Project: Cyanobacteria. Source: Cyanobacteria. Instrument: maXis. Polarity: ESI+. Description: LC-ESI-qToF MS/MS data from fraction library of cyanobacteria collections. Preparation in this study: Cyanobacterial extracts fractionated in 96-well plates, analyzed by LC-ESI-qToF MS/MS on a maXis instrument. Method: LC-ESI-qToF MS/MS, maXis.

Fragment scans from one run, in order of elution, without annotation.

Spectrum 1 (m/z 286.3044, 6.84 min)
above 30% of base peak | 124.121, 134.053, 209.101, 218.136, 224.141, 261.158, 268.305, 275.160, 284.290, 284.332

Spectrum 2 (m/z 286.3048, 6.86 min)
above 30% of base peak | 109.103, 167.073, 211.152, 252.154, 253.146, 253.203, 254.157, 258.174, 268.266, 284.328

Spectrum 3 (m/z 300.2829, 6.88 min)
5-30% | 215.004, 222.143, 246.136, 258.155, 266.211, 267.168
above 30% of base peak | 265.108, 268.134, 283.263, 298.319

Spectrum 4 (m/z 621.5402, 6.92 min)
5-30% | 125.097, 149.091, 163.048, 306.208, 320.227, 398.172, 514.214, 619.442
above 30% of base peak | 322.270, 323.277

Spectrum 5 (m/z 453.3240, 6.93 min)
above 30% of base peak | 265.082, 313.292, 340.923, 341.255, 363.155, 373.308, 377.321, 391.198, 415.250, 451.314

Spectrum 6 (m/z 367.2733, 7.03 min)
above 30% of base peak | 140.147, 207.865, 281.172, 299.159, 301.169, 328.669, 330.122, 338.832, 345.366, 350.266

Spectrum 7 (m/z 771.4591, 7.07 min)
above 30% of base peak | 178.093, 286.173, 311.248, 322.287, 337.278, 341.027, 366.135, 517.293, 607.406, 769.443

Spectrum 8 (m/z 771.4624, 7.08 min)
above 30% of base peak | 130.001, 171.105, 251.186, 273.156, 311.255, 322.269, 341.225, 554.393, 572.959, 616.712

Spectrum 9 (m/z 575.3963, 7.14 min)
above 30% of base peak | 207.054, 209.133, 245.244, 273.150, 302.141, 304.154, 318.140, 336.211, 361.209, 502.579

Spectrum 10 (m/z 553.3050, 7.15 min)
above 30% of base peak | 416.221, 421.237, 434.248, 435.256, 436.251, 494.275, 507.276, 508.281, 531.300, 551.265

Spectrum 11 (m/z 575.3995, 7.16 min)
above 30% of base peak | 69.975, 157.069, 159.132, 313.285, 359.154, 418.865, 441.238, 475.270, 554.292, 555.285

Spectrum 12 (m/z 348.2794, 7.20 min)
above 30% of base peak | 119.085, 187.148, 256.150, 291.154, 300.192, 320.305, 324.748, 330.165, 330.201, 331.994

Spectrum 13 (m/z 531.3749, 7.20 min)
above 30% of base peak | 118.066, 279.050, 286.227, 424.311, 449.275, 450.259, 453.182, 467.306, 484.372, 529.500

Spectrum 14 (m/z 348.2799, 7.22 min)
above 30% of base peak | 117.066, 141.093, 271.101, 276.108, 292.235, 297.738, 315.101, 318.182, 328.716, 345.651

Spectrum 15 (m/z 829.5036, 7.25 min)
above 30% of base peak | 131.086, 171.118, 437.295, 549.297, 551.281, 642.409, 647.914, 653.016, 729.393, 827.509

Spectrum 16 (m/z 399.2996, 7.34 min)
above 30% of base peak | 183.100, 219.160, 220.940, 283.255, 319.117, 334.245, 344.221, 382.311, 383.331, 397.170

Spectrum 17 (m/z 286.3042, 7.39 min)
above 30% of base peak | 170.991, 178.986, 206.070, 220.931, 253.146, 264.066, 267.919, 268.303, 268.917, 284.294

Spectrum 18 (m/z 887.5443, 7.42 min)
above 30% of base peak | 158.968, 210.122, 217.169, 355.148, 592.823, 742.949, 833.749, 834.398, 884.490, 885.494

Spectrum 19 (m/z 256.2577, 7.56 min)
below 5% | 70.992, 172.164, 192.098, 195.907, 217.128, 236.940, 246.149
5-30% | 202.998, 236.990
above 30% of base peak | 256.262

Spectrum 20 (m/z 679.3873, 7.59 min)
above 30% of base peak | 260.260, 313.276, 369.300, 413.222, 423.171, 463.244, 497.303, 498.321, 677.438, 677.474

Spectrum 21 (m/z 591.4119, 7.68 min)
below 5% | 135.113, 301.155, 588.387
5-30% | 413.366, 429.370, 430.376, 589.396
above 30% of base peak | 411.362, 412.364

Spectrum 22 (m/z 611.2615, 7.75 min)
5-30% | 259.201, 363.072
above 30% of base peak | 139.082, 253.124, 385.800, 417.338, 565.293, 572.307, 609.274, 611.269

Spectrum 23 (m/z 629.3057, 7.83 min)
5-30% | 180.066, 194.083, 261.047, 279.079, 293.215, 303.207, 303.255, 329.922, 465.294
above 30% of base peak | 629.315

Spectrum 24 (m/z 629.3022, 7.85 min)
above 30% of base peak | 250.162, 273.087, 279.078, 313.272, 341.177, 355.162, 467.385, 555.617, 563.720, 627.382

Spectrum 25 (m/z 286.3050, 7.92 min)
above 30% of base peak | 113.138, 220.930, 227.123, 234.133, 243.927, 249.168, 252.144, 259.108, 274.180, 284.299

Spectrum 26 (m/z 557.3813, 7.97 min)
5-30% | 157.101, 470.771
above 30% of base peak | 260.107, 277.114, 495.352, 525.363, 526.368, 527.375, 528.392, 555.359

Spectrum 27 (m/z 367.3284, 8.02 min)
above 30% of base peak | 133.105, 145.101, 159.113, 199.147, 213.158, 215.181, 227.178, 255.205, 259.237, 275.269

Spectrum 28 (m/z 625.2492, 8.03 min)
above 30% of base peak | 210.098, 226.944, 279.080, 283.258, 347.159, 462.234, 465.226, 538.257, 557.287, 586.901

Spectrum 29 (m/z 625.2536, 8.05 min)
above 30% of base peak | 151.156, 312.291, 404.195, 415.226, 419.255, 424.885, 435.494, 462.221, 521.256, 564.079

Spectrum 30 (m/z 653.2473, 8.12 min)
above 30% of base peak | 349.196, 431.752, 516.213, 517.220, 549.242, 635.250, 636.253, 645.218, 650.399, 651.445

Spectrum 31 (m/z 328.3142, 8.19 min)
above 30% of base peak | 127.888, 185.025, 228.118, 241.298, 249.171, 268.114, 287.143, 295.004, 310.306, 311.290

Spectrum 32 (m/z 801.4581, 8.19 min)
above 30% of base peak | 135.113, 247.139, 301.089, 491.263, 519.292, 635.399, 672.377, 715.397, 755.432, 799.451

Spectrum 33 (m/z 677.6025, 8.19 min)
5-30% | 93.069, 107.053, 135.051, 204.103, 215.136, 225.038, 249.149, 347.177, 351.306
above 30% of base peak | 350.303

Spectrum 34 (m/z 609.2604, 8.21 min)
5-30% | 351.244, 356.101, 515.248, 550.252, 559.239, 570.458, 591.256, 592.267
above 30% of base peak | 607.335, 609.269

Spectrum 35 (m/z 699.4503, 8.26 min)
5-30% | 313.288, 381.208, 455.880, 626.388, 629.420
above 30% of base peak | 443.227, 444.239, 498.898, 696.450, 697.382

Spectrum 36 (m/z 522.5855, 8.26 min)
above 30% of base peak | 149.132, 161.140, 235.176, 270.309, 270.816, 275.860, 372.165, 443.371, 519.386, 520.316

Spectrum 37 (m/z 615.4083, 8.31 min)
above 30% of base peak | 323.236, 341.210, 517.555, 565.281, 572.365, 609.517, 612.286, 612.419, 613.267, 613.395

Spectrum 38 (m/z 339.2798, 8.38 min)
above 30% of base peak | 197.232, 228.961, 257.126, 265.086, 277.188, 281.145, 293.717, 298.313, 318.701, 318.881

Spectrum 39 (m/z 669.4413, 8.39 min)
above 30% of base peak | 141.065, 152.107, 279.193, 289.134, 305.213, 320.224, 365.161, 438.224, 450.825, 666.836

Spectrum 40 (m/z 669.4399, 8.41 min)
above 30% of base peak | 235.131, 270.190, 270.875, 292.739, 373.245, 431.351, 456.237, 505.371, 636.857, 648.314

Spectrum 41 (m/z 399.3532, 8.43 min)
5-30% | 112.120, 163.150, 227.183, 229.078, 255.210, 349.166
above 30% of base peak | 219.174, 381.350, 382.355, 397.343

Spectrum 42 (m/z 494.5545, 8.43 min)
above 30% of base peak | 133.101, 209.026, 288.922, 378.272, 453.296, 455.350, 456.349, 471.360, 492.372, 492.907

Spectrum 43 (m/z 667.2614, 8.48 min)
above 30% of base peak | 249.102, 517.222, 549.248, 550.250, 563.260, 565.233, 580.265, 594.245, 649.268, 650.273

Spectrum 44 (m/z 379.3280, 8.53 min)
above 30% of base peak | 135.113, 149.132, 163.149, 185.134, 199.148, 213.166, 243.940, 253.192, 255.208, 296.247

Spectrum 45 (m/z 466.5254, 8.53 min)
5-30% | 94.067, 105.087, 237.138, 263.141, 269.149, 401.337, 419.183, 425.165
above 30% of base peak | 393.328, 421.323

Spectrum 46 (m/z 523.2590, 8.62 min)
above 30% of base peak | 226.944, 435.220, 436.225, 450.243, 451.244, 494.264, 495.271, 498.500, 520.356, 521.413

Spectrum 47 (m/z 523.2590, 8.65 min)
5-30% | 421.205, 436.228, 449.231, 451.247, 495.266, 496.278, 508.494
above 30% of base peak | 421.231, 435.216, 450.242

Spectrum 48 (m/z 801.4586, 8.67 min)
above 30% of base peak | 313.271, 493.270, 622.503, 673.356, 674.383, 755.426, 756.442, 757.446, 785.468, 799.446

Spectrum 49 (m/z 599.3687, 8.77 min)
above 30% of base peak | 181.166, 317.093, 499.286, 515.285, 516.483, 518.829, 519.191, 578.470, 581.366, 582.367

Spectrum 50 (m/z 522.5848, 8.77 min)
above 30% of base peak | 262.932, 270.322, 362.211, 422.309, 435.227, 450.246, 465.217, 506.495, 519.314, 520.573

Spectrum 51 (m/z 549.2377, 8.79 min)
5-30% | 475.257
above 30% of base peak | 302.220, 449.224, 476.243, 477.265, 478.273, 494.224, 504.250, 505.257, 532.512

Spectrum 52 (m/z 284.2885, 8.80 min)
above 30% of base peak | 111.081, 124.121, 161.907, 163.145, 238.998, 243.918, 246.736, 264.797, 270.338, 282.286

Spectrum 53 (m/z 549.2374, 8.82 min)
5-30% | 434.204, 435.256, 478.272, 504.240, 507.267
above 30% of base peak | 262.252, 448.220, 477.264, 505.259, 532.496

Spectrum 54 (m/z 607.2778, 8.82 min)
above 30% of base peak | 436.285, 447.216, 449.229, 460.215, 461.231, 533.256, 534.187, 534.252, 536.282, 575.368

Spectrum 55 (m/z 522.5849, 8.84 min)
above 30% of base peak | 109.108, 173.129, 248.227, 269.178, 270.314, 307.160, 313.276, 421.204, 472.682, 504.452

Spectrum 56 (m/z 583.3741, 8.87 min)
above 30% of base peak | 155.067, 178.117, 204.114, 227.953, 291.252, 377.757, 538.662, 552.366, 563.492, 581.273

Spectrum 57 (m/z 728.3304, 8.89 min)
5-30% | 475.210, 487.235, 488.210, 597.216, 625.332, 634.313, 635.323, 728.337
above 30% of base peak | 710.334, 711.337

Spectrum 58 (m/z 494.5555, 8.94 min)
5-30% | 226.952, 235.140, 339.184, 442.429, 457.365, 462.864, 473.336
above 30% of base peak | 288.921, 381.298, 381.303

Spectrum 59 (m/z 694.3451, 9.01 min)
5-30% | 421.251, 465.227, 501.229, 586.318, 600.333, 617.327, 678.355, 691.458
above 30% of base peak | 676.347, 677.354

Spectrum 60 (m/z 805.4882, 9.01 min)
above 30% of base peak | 271.164, 412.210, 491.261, 511.373, 591.309, 592.316, 605.323, 676.396, 717.407, 803.492

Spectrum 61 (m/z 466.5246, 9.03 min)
above 30% of base peak | 242.921, 264.172, 335.189, 355.192, 375.154, 385.119, 424.327, 447.230, 463.364, 464.360

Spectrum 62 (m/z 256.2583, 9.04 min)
above 30% of base peak | 70.885, 110.078, 111.970, 137.094, 137.131, 156.891, 208.126, 223.030, 225.220, 254.071

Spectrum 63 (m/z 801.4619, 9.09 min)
above 30% of base peak | 373.109, 525.245, 565.299, 619.485, 633.329, 675.396, 687.395, 693.413, 717.412, 731.435

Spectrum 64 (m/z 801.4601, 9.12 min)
5-30% | 301.091, 580.320, 635.364, 715.409, 784.558, 787.509
above 30% of base peak | 493.277, 565.296, 717.416, 718.416

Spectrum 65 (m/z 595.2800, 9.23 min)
5-30% | 226.947, 262.257, 465.241, 476.219, 503.240, 523.302, 549.278, 551.293, 577.281
above 30% of base peak | 595.289

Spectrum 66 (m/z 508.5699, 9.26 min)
above 30% of base peak | 112.996, 123.075, 173.092, 212.073, 227.112, 255.883, 387.232, 398.260, 414.778, 468.369

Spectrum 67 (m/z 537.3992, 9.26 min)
5-30% | 142.934, 252.271, 281.045, 282.279, 292.296, 502.489, 519.150
above 30% of base peak | 264.268, 520.510, 521.508

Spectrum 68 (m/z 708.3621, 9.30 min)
5-30% | 466.535, 475.234, 601.342, 602.328, 617.328, 618.331, 692.375
above 30% of base peak | 600.333, 690.363, 691.372

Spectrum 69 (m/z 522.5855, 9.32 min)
above 30% of base peak | 264.270, 265.270, 320.869, 342.126, 470.499, 478.759, 519.363, 520.424, 520.504, 520.576

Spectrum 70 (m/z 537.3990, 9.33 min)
5-30% | 252.268, 265.271, 282.280, 292.295, 502.499, 503.500, 522.516
above 30% of base peak | 264.267, 520.508, 521.507

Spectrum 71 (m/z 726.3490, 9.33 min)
5-30% | 545.460, 561.459, 619.332, 663.302, 709.346, 710.358
above 30% of base peak | 473.235, 618.326, 634.317, 708.354

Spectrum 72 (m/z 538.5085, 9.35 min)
5-30% | 252.264, 265.270, 282.279, 283.277, 502.498, 521.508, 522.510, 536.610
above 30% of base peak | 264.268, 520.508

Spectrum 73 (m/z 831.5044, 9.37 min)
5-30% | 301.092, 744.436
above 30% of base peak | 226.950, 519.291, 521.311, 591.313, 701.422, 703.396, 743.440, 829.503

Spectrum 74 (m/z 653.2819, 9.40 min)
5-30% | 466.233
above 30% of base peak | 503.246, 504.246, 507.279, 535.265, 536.270, 538.243, 552.271, 553.269, 579.263

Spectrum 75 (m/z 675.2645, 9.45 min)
above 30% of base peak | 535.269, 536.287, 549.281, 550.292, 557.251, 586.247, 602.250, 616.255, 631.276, 659.409

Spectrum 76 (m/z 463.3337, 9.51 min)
above 30% of base peak | 116.985, 140.142, 179.085, 293.134, 343.191, 396.395, 431.371, 460.302, 461.396, 463.329

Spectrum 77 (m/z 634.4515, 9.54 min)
above 30% of base peak | 226.951, 256.147, 280.267, 291.171, 362.928, 430.914, 434.325, 509.886, 631.442, 632.452

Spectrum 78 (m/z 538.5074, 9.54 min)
5-30% | 252.269, 265.270, 282.278, 292.303, 293.302, 502.496, 536.624
above 30% of base peak | 264.268, 520.506, 521.511

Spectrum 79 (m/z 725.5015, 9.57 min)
above 30% of base peak | 203.183, 295.192, 380.299, 460.340, 494.740, 503.457, 545.460, 623.720, 707.559, 723.489

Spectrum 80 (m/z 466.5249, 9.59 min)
above 30% of base peak | 183.013, 186.107, 257.062, 324.687, 339.305, 349.231, 386.926, 413.257, 430.301, 457.211

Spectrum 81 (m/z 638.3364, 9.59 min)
above 30% of base peak | 101.060, 189.001, 270.237, 431.917, 448.269, 461.236, 473.262, 598.905, 610.355, 616.529

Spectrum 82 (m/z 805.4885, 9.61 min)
5-30% | 496.295, 497.309, 678.394
above 30% of base peak | 315.108, 521.306, 677.389, 717.426, 741.505, 759.464, 803.486

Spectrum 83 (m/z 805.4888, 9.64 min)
5-30% | 596.342, 667.445, 719.433, 742.504, 759.460
above 30% of base peak | 495.290, 497.311, 637.355, 741.511, 803.490

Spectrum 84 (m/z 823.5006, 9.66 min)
above 30% of base peak | 313.280, 349.198, 405.217, 475.340, 497.308, 567.279, 568.280, 741.506, 758.622, 821.478

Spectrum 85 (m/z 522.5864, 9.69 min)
above 30% of base peak | 270.315, 279.100, 305.231, 336.714, 388.859, 422.804, 505.344, 519.581, 520.395, 520.576

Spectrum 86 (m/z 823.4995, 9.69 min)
5-30% | 127.021, 292.140, 351.216, 453.213, 751.477
above 30% of base peak | 243.086, 349.198, 350.208, 497.306, 567.279

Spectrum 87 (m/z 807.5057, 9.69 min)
5-30% | 496.300, 511.274, 637.354, 804.542
above 30% of base peak | 495.291, 567.314, 677.396, 719.436, 720.440, 805.504

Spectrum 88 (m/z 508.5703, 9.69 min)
above 30% of base peak | 102.071, 213.010, 226.953, 392.423, 409.274, 413.282, 436.355, 438.407, 484.311, 506.356

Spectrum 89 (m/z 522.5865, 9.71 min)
5-30% | 276.181, 428.994, 514.269
above 30% of base peak | 265.273, 270.313, 309.250, 320.867, 488.338, 519.550, 520.580

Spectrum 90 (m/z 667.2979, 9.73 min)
5-30% | 492.218, 503.244, 522.300, 649.299
above 30% of base peak | 422.249, 465.227, 476.251, 521.289, 549.288, 566.285

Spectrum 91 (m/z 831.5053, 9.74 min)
above 30% of base peak | 147.078, 226.948, 237.906, 411.168, 703.396, 745.434, 767.466, 785.485, 827.593, 829.507

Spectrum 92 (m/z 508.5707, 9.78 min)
above 30% of base peak | 153.054, 158.960, 236.230, 270.315, 291.756, 327.124, 373.130, 444.395, 505.814, 506.345

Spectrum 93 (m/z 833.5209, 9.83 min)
5-30% | 521.314, 580.316, 593.329, 746.453, 747.470, 815.519, 816.542
above 30% of base peak | 226.948, 745.446, 831.522

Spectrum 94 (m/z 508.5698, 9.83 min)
above 30% of base peak | 262.903, 304.908, 331.164, 331.218, 371.179, 436.388, 491.402, 505.363, 506.333, 506.550

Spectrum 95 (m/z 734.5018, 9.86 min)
above 30% of base peak | 121.098, 180.994, 226.948, 314.282, 430.908, 480.302, 494.573, 522.587, 667.244, 707.840

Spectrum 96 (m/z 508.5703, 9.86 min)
above 30% of base peak | 142.939, 227.124, 229.811, 256.300, 358.275, 471.813, 488.076, 496.821, 506.320, 506.570

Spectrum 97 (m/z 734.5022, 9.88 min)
above 30% of base peak | 158.160, 313.271, 430.915, 474.318, 571.413, 571.449, 572.434, 605.413, 686.707, 731.483

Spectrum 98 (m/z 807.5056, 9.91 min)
above 30% of base peak | 497.299, 498.315, 593.353, 595.334, 681.423, 719.432, 721.437, 722.444, 761.488, 805.492

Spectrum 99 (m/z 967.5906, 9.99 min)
5-30% | 226.957, 234.121, 496.574, 745.447, 769.548, 831.525, 832.522
above 30% of base peak | 494.562, 495.301, 495.568

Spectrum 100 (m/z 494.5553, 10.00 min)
above 30% of base peak | 118.124, 226.951, 313.274, 352.833, 361.693, 429.295, 453.864, 478.435, 491.005, 492.548

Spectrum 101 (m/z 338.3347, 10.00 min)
5-30% | 93.075, 97.069, 111.079, 121.100, 157.141, 165.162, 195.172, 297.728
above 30% of base peak | 303.300, 321.316

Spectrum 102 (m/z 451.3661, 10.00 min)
above 30% of base peak | 170.079, 217.918, 315.098, 337.112, 448.794, 449.195, 449.279, 449.359

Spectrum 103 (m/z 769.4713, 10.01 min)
above 30% of base peak | 226.950, 307.223, 313.279, 491.256, 492.282, 498.900, 519.288, 765.493, 766.524, 767.519

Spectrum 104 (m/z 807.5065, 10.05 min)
5-30% | 315.101, 423.197, 498.306, 569.329, 637.395, 789.512, 790.515
above 30% of base peak | 497.308, 719.432, 720.435

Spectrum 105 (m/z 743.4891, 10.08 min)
above 30% of base peak | 92.058, 108.087, 179.106, 215.174, 318.172, 378.908, 400.309, 477.285, 651.289, 741.496

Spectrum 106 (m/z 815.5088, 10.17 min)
above 30% of base peak | 226.949, 277.174, 293.168, 313.269, 393.200, 523.280, 605.229, 716.539, 811.545, 813.507

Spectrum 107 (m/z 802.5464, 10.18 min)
5-30% | 583.348, 637.373
above 30% of base peak | 226.947, 497.306, 522.583, 569.328, 589.498, 679.401, 719.448, 789.517

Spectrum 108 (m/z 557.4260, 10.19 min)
above 30% of base peak | 200.961, 288.922, 361.317, 417.236, 442.194, 508.404, 554.361, 554.887, 555.358, 555.528

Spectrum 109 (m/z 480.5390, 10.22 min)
above 30% of base peak | 191.907, 211.210, 226.947, 410.220, 412.331, 413.382, 456.513, 457.015, 462.413, 478.376

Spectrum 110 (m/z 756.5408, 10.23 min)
above 30% of base peak | 142.936, 226.941, 590.474, 594.656, 595.505, 688.560, 708.183, 738.536, 752.519, 753.903

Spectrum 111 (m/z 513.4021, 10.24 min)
above 30% of base peak | 86.098, 200.950, 226.951, 306.895, 342.159, 453.783, 469.230, 496.883, 510.579, 511.307

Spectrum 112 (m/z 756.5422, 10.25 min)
above 30% of base peak | 216.927, 226.954, 273.173, 278.113, 334.927, 369.080, 376.810, 502.321, 544.419, 752.409

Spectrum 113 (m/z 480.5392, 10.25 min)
above 30% of base peak | 186.022, 236.248, 242.289, 256.305, 300.892, 325.293, 394.001, 402.101, 409.269, 462.443

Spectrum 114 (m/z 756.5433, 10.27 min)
above 30% of base peak | 149.132, 158.965, 236.166, 257.247, 398.260, 420.312, 474.324, 590.484, 594.492, 712.370

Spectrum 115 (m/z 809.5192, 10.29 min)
5-30% | 497.311, 569.331, 639.378, 640.373, 679.406, 721.450, 722.451, 791.520, 792.533
above 30% of base peak | 807.525

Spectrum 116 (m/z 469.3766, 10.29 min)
5-30% | 184.887, 206.156, 218.942, 250.255, 325.944, 335.872, 406.737, 463.768
above 30% of base peak | 466.534, 467.538

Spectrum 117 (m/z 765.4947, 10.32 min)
above 30% of base peak | 77.019, 226.948, 313.276, 491.252, 507.399, 519.285, 522.596, 587.466, 763.513, 765.499

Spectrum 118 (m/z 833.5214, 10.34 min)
5-30% | 226.950, 664.402, 769.485, 770.497, 815.532
above 30% of base peak | 497.306, 663.398, 745.447, 746.454, 831.524
